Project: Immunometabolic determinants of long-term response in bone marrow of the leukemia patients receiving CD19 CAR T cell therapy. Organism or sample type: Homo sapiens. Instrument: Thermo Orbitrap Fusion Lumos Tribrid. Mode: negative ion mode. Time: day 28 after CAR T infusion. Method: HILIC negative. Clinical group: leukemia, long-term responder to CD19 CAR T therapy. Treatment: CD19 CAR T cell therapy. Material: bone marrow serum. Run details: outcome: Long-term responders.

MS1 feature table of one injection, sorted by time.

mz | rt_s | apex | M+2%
202.038 | 320 | 7.2e4 | -
172.958 | 320 | 1.9e5 | -
213.017 | 320 | 1.6e5 | -
262.986 | 320 | 1.2e5 | -
285.126 | 320 | 7.2e4 | -
498.263 | 321 | 1.4e5 | -
476.279 | 322 | 1.0e6 | -
538.352 | 322 | 7.2e5 | -
469.172 | 322 | 5.2e5 | -
129.019 | 322 | 3.1e5 | -
464.315 | 322 | 3.0e5 | -
226.057 | 322 | 1.8e5 | -
217.042 | 322 | 8.8e5 | -
335.116 | 322 | 3.0e5 | -
447.333 | 322 | 2.0e5 | -
248.080 | 322 | 1.5e5 | -
327.145 | 322 | 9.5e4 | -
334.119 | 322 | 7.2e4 | -
143.035 | 322 | 6.8e4 | -
411.166 | 322 | 6.7e4 | -
332.021 | 323 | 1.1e6 | -
122.084 | 323 | 3.7e5 | -
251.077 | 323 | 3.3e5 | -
157.037 | 323 | 2.6e5 | -
327.130 | 323 | 2.4e5 | -
173.046 | 323 | 7.0e4 | -
206.067 | 324 | 2.2e5 | -
207.086 | 324 | 6.0e5 | -
206.082 | 324 | 5.9e5 | -
209.067 | 324 | 1.5e5 | -
630.377 | 324 | 7.5e4 | -
327.218 | 324 | 6.9e4 | -
87.011 | 324 | 6.8e4 | -
225.087 | 325 | 4.5e5 | -
277.156 | 325 | 1.8e5 | -
608.394 | 325 | 9.1e4 | -
626.347 | 325 | 9.6e5 | 26
236.093 | 325 | 2.1e5 | -
552.310 | 325 | 1.7e5 | -
171.139 | 325 | 1.6e5 | -
457.245 | 325 | 1.3e5 | -
218.046 | 325 | 1.2e5 | -
330.026 | 325 | 6.8e4 | -
528.310 | 326 | 4.9e5 | -
604.362 | 326 | 4.7e5 | -
112.989 | 326 | 2.3e5 | -
192.067 | 326 | 1.7e5 | -
606.378 | 326 | 1.1e5 | -
530.325 | 326 | 1.1e5 | -
185.082 | 326 | 7.7e4 | -
565.363 | 326 | 7.5e4 | -
193.070 | 326 | 2.3e5 | -
202.108 | 326 | 1.2e5 | -
112.990 | 326 | 1.0e5 | -
278.057 | 326 | 8.2e4 | -
173.072 | 326 | 7.8e4 | -
600.332 | 327 | 7.7e5 | -
112.988 | 327 | 2.8e5 | -
481.281 | 327 | 2.0e5 | -
419.302 | 327 | 8.5e4 | -
169.123 | 327 | 7.5e4 | -
568.363 | 328 | 6.8e5 | -
526.294 | 328 | 2.5e5 | -
494.326 | 328 | 1.7e5 | -
116.072 | 328 | 1.0e5 | -
288.003 | 328 | 8.8e4 | -
464.315 | 328 | 6.9e5 | -
279.233 | 328 | 5.9e5 | 15
561.380 | 328 | 3.2e5 | -
253.093 | 328 | 1.2e5 | -
566.347 | 328 | 1.2e5 | -
159.103 | 328 | 8.7e4 | -
497.168 | 328 | 8.2e4 | -
524.279 | 329 | 1.3e6 | -
277.054 | 329 | 9.3e5 | -
537.332 | 329 | 5.8e5 | -
124.122 | 329 | 5.7e5 | -
462.300 | 329 | 5.1e5 | -
119.035 | 329 | 4.7e5 | -
172.098 | 329 | 4.5e5 | -
495.273 | 329 | 3.6e5 | -
135.012 | 329 | 3.5e5 | -
81.046 | 329 | 2.7e5 | -
530.302 | 329 | 2.4e5 | -
576.331 | 329 | 2.4e5 | -
178.298 | 329 | 2.0e5 | -
598.374 | 329 | 1.9e5 | -
215.092 | 329 | 1.7e5 | -
125.036 | 329 | 1.7e5 | -
138.590 | 329 | 1.7e5 | -
161.046 | 329 | 1.6e5 | -
138.586 | 329 | 1.5e5 | -
470.175 | 329 | 1.5e5 | -
492.347 | 329 | 1.4e5 | -
159.066 | 329 | 1.3e5 | -
245.103 | 329 | 1.3e5 | -
145.051 | 329 | 1.3e5 | -
138.031 | 329 | 1.2e5 | -
78.959 | 329 | 1.2e5 | -
130.087 | 329 | 1.1e5 | -
165.056 | 329 | 1.1e5 | -
432.954 | 329 | 1.0e5 | -
157.051 | 329 | 9.4e4 | -
224.069 | 329 | 8.7e4 | -
273.134 | 329 | 8.6e4 | -
299.187 | 329 | 7.9e4 | -
257.984 | 329 | 7.7e4 | -
187.134 | 329 | 7.6e4 | -
136.015 | 329 | 7.3e4 | -
323.187 | 329 | 7.3e4 | -
294.135 | 329 | 7.0e4 | -
409.237 | 329 | 7.0e4 | -
209.155 | 329 | 6.9e4 | -
532.300 | 329 | 6.8e4 | -
351.145 | 329 | 6.7e4 | -
500.279 | 329 | 5.9e5 | -
540.331 | 329 | 5.5e5 | -
566.383 | 329 | 3.5e5 | -
557.321 | 329 | 2.1e5 | -
636.351 | 329 | 1.5e5 | -
98.036 | 329 | 1.0e5 | -
179.056 | 329 | 7.3e4 | -
134.047 | 329 | 7.0e4 | -
552.332 | 330 | 1.3e6 | -
436.284 | 330 | 1.3e6 | -
397.223 | 330 | 1.2e6 | -
478.294 | 330 | 8.1e5 | -
540.368 | 331 | 6.8e5 | -
466.331 | 331 | 2.4e5 | -
466.294 | 331 | 1.4e5 | -
487.328 | 331 | 2.1e5 | -
108.020 | 331 | 1.6e5 | -
152.023 | 331 | 1.5e5 | -
215.033 | 331 | 7.9e4 | -
526.316 | 332 | 1.3e6 | -
570.342 | 332 | 2.8e5 | -
296.100 | 332 | 6.8e4 | -
526.293 | 332 | 2.9e5 | -
265.019 | 332 | 2.8e5 | -
214.022 | 332 | 1.6e5 | -
137.987 | 332 | 1.0e5 | -
250.951 | 333 | 4.6e5 | -
134.895 | 333 | 2.4e5 | -
288.009 | 333 | 7.0e4 | -
290.969 | 333 | 6.9e4 | -
502.293 | 333 | 1.9e5 | -
482.316 | 333 | 1.5e5 | -
498.263 | 334 | 6.5e5 | -
160.936 | 334 | 2.5e5 | -
431.099 | 334 | 6.9e4 | -
263.940 | 335 | 9.2e4 | -
481.281 | 335 | 6.8e4 | -
136.892 | 335 | 7.0e4 | -
583.257 | 336 | 4.8e5 | 8
534.282 | 336 | 1.3e5 | -
143.108 | 336 | 1.2e5 | -
598.373 | 336 | 1.1e5 | -
474.263 | 336 | 8.3e4 | -
441.177 | 336 | 1.2e6 | -
213.017 | 336 | 1.1e5 | -
320.114 | 336 | 7.8e4 | -
256.961 | 337 | 8.7e4 | -
481.236 | 338 | 9.9e4 | -
457.237 | 338 | 3.4e5 | -
208.935 | 338 | 2.1e5 | -
226.978 | 338 | 1.1e5 | -
433.281 | 338 | 9.5e4 | -
216.034 | 338 | 7.3e4 | -
283.103 | 338 | 7.3e4 | -
185.963 | 339 | 1.5e5 | -
476.183 | 339 | 8.6e4 | -
210.932 | 339 | 8.5e4 | -
570.342 | 339 | 5.8e5 | 6
281.088 | 339 | 2.0e5 | -
496.305 | 339 | 1.9e5 | -
435.252 | 339 | 1.5e5 | -
241.075 | 339 | 9.9e4 | -
455.221 | 339 | 9.0e4 | -
253.135 | 339 | 7.4e4 | -
395.208 | 339 | 7.2e4 | -
271.999 | 340 | 7.4e5 | -
581.241 | 340 | 6.2e5 | -
245.093 | 340 | 7.1e4 | -
433.236 | 341 | 5.5e5 | -
277.005 | 341 | 2.0e5 | -
313.931 | 341 | 8.1e4 | -
503.323 | 341 | 7.3e4 | -
195.906 | 341 | 7.1e4 | -
194.906 | 342 | 4.0e5 | -
510.253 | 342 | 3.8e5 | -
409.236 | 342 | 2.3e5 | -
235.954 | 342 | 1.1e5 | -
118.927 | 342 | 1.1e5 | -
331.176 | 342 | 3.5e5 | -
232.925 | 342 | 2.8e5 | -
272.883 | 342 | 2.4e5 | -
350.108 | 342 | 9.4e4 | -
146.966 | 342 | 9.2e4 | -
286.912 | 342 | 9.1e4 | -
117.929 | 343 | 3.8e5 | -
